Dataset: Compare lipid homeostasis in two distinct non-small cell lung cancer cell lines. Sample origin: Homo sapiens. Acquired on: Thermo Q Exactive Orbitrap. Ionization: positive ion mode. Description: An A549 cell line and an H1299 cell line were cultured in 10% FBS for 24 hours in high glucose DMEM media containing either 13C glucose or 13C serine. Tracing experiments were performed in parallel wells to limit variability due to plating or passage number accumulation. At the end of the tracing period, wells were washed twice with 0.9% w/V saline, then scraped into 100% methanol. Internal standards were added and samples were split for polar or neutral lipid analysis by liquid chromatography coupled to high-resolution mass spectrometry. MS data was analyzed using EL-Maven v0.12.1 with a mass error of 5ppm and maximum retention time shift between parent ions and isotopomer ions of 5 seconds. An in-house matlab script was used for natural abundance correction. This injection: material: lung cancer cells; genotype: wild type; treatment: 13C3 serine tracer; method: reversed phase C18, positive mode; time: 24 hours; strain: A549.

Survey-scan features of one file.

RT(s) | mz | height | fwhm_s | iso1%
370 | 369.182 | 8.0e5 | 5 | 26
370 | 361.236 | 2.3e5 | 17 | 27
370 | 313.235 | 2.0e5 | 7 | -
371 | 345.184 | 7.2e5 | 5 | 27
371 | 367.166 | 6.9e5 | 5 | 24
371 | 401.229 | 5.1e5 | 14 | 24
371 | 517.256 | 9.1e5 | 8 | 35
371 | 512.300 | 8.7e5 | 7 | 30
371 | 407.171 | 2.7e5 | 100 | -
371 | 400.305 | 2.3e5 | 6 | 23
373 | 500.277 | 8.4e5 | 6 | 26
373 | 522.259 | 2.2e5 | 6 | 26
373 | 678.478 | 1.1e6 | 6 | 39
373 | 753.448 | 8.6e5 | 8 | -
373 | 598.335 | 3.0e5 | 7 | -
373 | 394.329 | 3.0e5 | 6 | 25
373 | 397.292 | 2.3e5 | 6 | 19
373 | 775.430 | 2.2e5 | 8 | 42
374 | 377.227 | 7.2e5 | 7 | 37
374 | 443.182 | 3.0e5 | 6 | 35
374 | 754.451 | 3.6e5 | 8 | -
375 | 584.473 | 2.0e5 | 5 | 28
375 | 247.227 | 3.8e5 | 5 | 16
375 | 269.208 | 5.4e5 | 5 | 16
375 | 820.599 | 3.0e5 | 6 | 47
376 | 570.340 | 3.7e5 | 7 | -
376 | 540.447 | 2.3e5 | 6 | 43
377 | 496.420 | 3.1e5 | 5 | 33
377 | 634.452 | 1.1e6 | 6 | 39
377 | 452.277 | 3.6e5 | 8 | 29
377 | 452.394 | 3.1e5 | 5 | 30
377 | 311.258 | 2.1e5 | 8 | -
378 | 391.341 | 2.7e5 | 4 | 26
378 | 417.224 | 2.1e5 | 34 | -
379 | 478.316 | 4.2e5 | 8 | 27
379 | 776.573 | 4.1e5 | 5 | 42
380 | 483.271 | 7.1e5 | 7 | 28
380 | 528.293 | 7.0e5 | 6 | 23
380 | 317.208 | 2.5e5 | 6 | 18
380 | 461.289 | 2.3e5 | 7 | 29
380 | 312.253 | 2.2e5 | 6 | -
381 | 590.426 | 9.7e5 | 7 | 37
381 | 505.127 | 7.0e5 | 8 | 23
381 | 747.367 | 5.0e5 | 6 | 49
381 | 527.109 | 3.9e5 | 8 | 39
381 | 443.137 | 3.5e5 | 9 | -
381 | 467.181 | 2.7e5 | 7 | 25
381 | 725.385 | 2.7e5 | 5 | 50
381 | 363.196 | 8.3e5 | 5 | 19
381 | 528.272 | 3.3e5 | 6 | 27
382 | 732.547 | 6.2e5 | 6 | 42
382 | 316.230 | 4.5e5 | 7 | 18
383 | 666.434 | 1.4e6 | 6 | 38
383 | 482.324 | 2.2e5 | 6 | 27
383 | 494.324 | 1.6e6 | 10 | 29
383 | 369.125 | 6.4e5 | 5 | 21
383 | 688.416 | 3.7e5 | 6 | 40
384 | 516.306 | 4.7e5 | 10 | 28
384 | 598.335 | 4.3e5 | 6 | 29
384 | 305.247 | 4.1e5 | 13 | -
384 | 273.180 | 3.6e5 | 5 | 17
385 | 353.229 | 3.0e5 | 6 | 19
385 | 329.210 | 2.3e5 | 6 | 25
386 | 688.520 | 9.6e5 | 5 | 35
386 | 546.400 | 8.2e5 | 7 | 35
386 | 400.321 | 6.2e5 | 6 | 27
386 | 409.198 | 3.8e5 | 6 | 29
386 | 394.329 | 1.3e6 | 5 | 22
387 | 298.274 | 6.8e5 | 5 | 21
387 | 522.319 | 4.6e5 | 9 | 27
387 | 372.347 | 3.1e5 | 5 | 23
387 | 354.336 | 2.8e5 | 5 | 31
387 | 746.562 | 2.5e5 | 10 | 43
388 | 403.232 | 1.8e6 | 5 | 21
388 | 425.214 | 1.5e6 | 5 | 23
388 | 320.256 | 1.3e6 | 5 | 20
388 | 280.263 | 9.0e5 | 5 | 19
388 | 263.237 | 2.2e5 | 5 | 19
388 | 329.159 | 1.1e6 | 5 | 17
388 | 361.222 | 4.5e5 | 5 | 17
389 | 556.288 | 2.6e5 | 5 | 39
389 | 644.494 | 1.2e6 | 5 | 35
390 | 502.373 | 7.3e5 | 6 | 34
390 | 287.221 | 6.2e5 | 5 | 16
390 | 297.163 | 2.9e5 | 5 | 30
390 | 309.203 | 6.3e5 | 5 | 16
390 | 304.248 | 4.7e5 | 6 | -
390 | 337.155 | 2.0e5 | 5 | 28
390 | 520.340 | 4.1e5 | 6 | -
391 | 702.536 | 3.5e5 | 24 | 38
392 | 566.322 | 3.7e5 | 5 | 29
392 | 544.340 | 1.2e6 | 5 | 32
392 | 504.306 | 3.7e5 | 4 | -
392 | 568.340 | 3.3e5 | 5 | 36
392 | 387.129 | 2.2e5 | 5 | 19
393 | 600.468 | 1.5e6 | 5 | 34
393 | 482.324 | 1.1e6 | 5 | 26
393 | 323.255 | 2.1e5 | 6 | 20
393 | 692.450 | 2.0e5 | 7 | 38
394 | 758.029 | 1.6e6 | 5 | 21
394 | 762.985 | 2.3e5 | 5 | 22
394 | 658.510 | 4.2e5 | 26 | 36
395 | 458.347 | 5.5e5 | 6 | 27
396 | 348.274 | 5.1e5 | 5 | 15
396 | 478.292 | 4.3e5 | 5 | 27
396 | 353.230 | 2.0e5 | 6 | 23
397 | 361.273 | 2.3e6 | 5 | 24
397 | 546.256 | 1.3e6 | 6 | 27
397 | 548.275 | 7.2e5 | 6 | 30
397 | 644.224 | 4.4e5 | 6 | 28
397 | 409.378 | 4.0e5 | 5 | 27
397 | 666.206 | 3.2e5 | 5 | 31
397 | 288.289 | 2.9e5 | 8 | -
397 | 385.273 | 2.8e5 | 5 | -
397 | 647.298 | 2.7e5 | 6 | 52
397 | 449.371 | 2.2e5 | 5 | 28
397 | 570.256 | 2.2e5 | 5 | 23
397 | 688.188 | 2.0e5 | 6 | 50
397 | 526.293 | 2.2e6 | 6 | 32
397 | 556.442 | 1.9e6 | 6 | 33
397 | 642.342 | 2.8e5 | 6 | 46
398 | 604.215 | 2.2e5 | 5 | 29
399 | 311.179 | 3.0e5 | 4 | 27
399 | 554.462 | 2.4e5 | 5 | 31
399 | 614.483 | 5.3e5 | 9 | -
399 | 510.436 | 2.6e5 | 6 | 38
399 | 466.410 | 2.7e5 | 5 | 29
400 | 369.124 | 7.2e5 | 6 | 24
400 | 414.321 | 2.0e5 | 6 | 32
400 | 326.378 | 4.6e5 | 8 | 29
400 | 596.335 | 2.6e5 | 6 | 35
400 | 214.253 | 2.5e5 | 13 | 17
400 | 405.357 | 2.1e5 | 5 | 33
401 | 572.334 | 1.2e6 | 5 | 31
401 | 568.340 | 9.6e5 | 6 | 34
401 | 520.339 | 8.5e5 | 6 | 30
401 | 523.372 | 4.0e5 | 5 | 28
401 | 580.361 | 3.1e5 | 7 | -
401 | 590.322 | 3.1e5 | 6 | 34
401 | 542.321 | 3.0e5 | 5 | 24
401 | 548.334 | 2.9e5 | 6 | 30
401 | 544.340 | 1.7e6 | 5 | 30
401 | 566.321 | 5.2e5 | 5 | 34
401 | 594.316 | 2.9e5 | 5 | 36
402 | 512.415 | 1.9e6 | 6 | 29
402 | 311.294 | 5.6e5 | 7 | 26
402 | 283.224 | 2.7e5 | 8 | 17
403 | 694.465 | 2.1e5 | 8 | 46
404 | 724.439 | 3.7e5 | 18 | 39
404 | 570.457 | 5.6e5 | 25 | -
405 | 352.227 | 7.8e5 | 8 | -
405 | 638.402 | 3.5e5 | 6 | 30
405 | 374.209 | 3.4e5 | 8 | 24
405 | 307.190 | 2.3e5 | 8 | 19
405 | 648.423 | 2.0e5 | 30 | -
406 | 451.362 | 3.6e5 | 5 | -
406 | 329.172 | 2.4e5 | 7 | 19
407 | 518.321 | 2.4e6 | 6 | 29
407 | 468.389 | 1.9e6 | 5 | 29
407 | 552.269 | 1.6e6 | 6 | 26
407 | 554.288 | 1.1e6 | 5 | 30
407 | 306.327 | 7.5e5 | 8 | -
407 | 400.341 | 7.4e5 | 6 | 27
407 | 526.431 | 6.8e5 | 18 | 27
407 | 508.339 | 6.1e5 | 6 | 29
407 | 574.251 | 6.1e5 | 5 | 28
407 | 681.360 | 3.3e5 | 6 | 41
407 | 425.325 | 2.8e5 | 7 | 27
407 | 576.269 | 2.4e5 | 5 | 39
407 | 506.287 | 2.1e5 | 6 | -
408 | 288.316 | 2.0e6 | 7 | -
408 | 439.341 | 1.4e6 | 7 | 27
408 | 259.312 | 1.2e6 | 7 | 16
408 | 271.312 | 6.8e5 | 7 | 21
408 | 721.353 | 6.7e5 | 7 | 41
408 | 389.268 | 6.2e5 | 5 | 26
408 | 699.371 | 5.9e5 | 7 | 32
408 | 479.334 | 2.4e5 | 9 | 28
408 | 775.361 | 2.1e5 | 6 | 36
408 | 345.289 | 2.0e5 | 8 | -
409 | 328.309 | 1.2e6 | 8 | -
409 | 282.279 | 1.0e6 | 8 | 22
409 | 300.289 | 3.6e5 | 8 | 27
409 | 315.174 | 2.5e5 | 5 | 27
410 | 282.050 | 9.0e5 | 23 | 6
410 | 283.047 | 6.1e5 | 23 | -
410 | 207.032 | 6.1e5 | 18 | -
410 | 322.271 | 6.1e5 | 8 | 22
410 | 311.178 | 2.2e5 | 8 | 33
410 | 371.100 | 8.3e5 | 6 | 30
410 | 355.069 | 7.9e5 | 6 | 23
410 | 485.112 | 5.7e5 | 6 | 40
410 | 445.119 | 5.2e5 | 6 | 42
410 | 546.355 | 2.7e5 | 6 | 23
410 | 429.088 | 2.7e5 | 6 | 32
410 | 463.130 | 2.6e5 | 6 | 47
411 | 491.368 | 5.4e5 | 6 | 35
411 | 528.308 | 3.7e5 | 5 | -
411 | 331.224 | 2.6e5 | 7 | 20
412 | 402.357 | 1.7e6 | 6 | 25
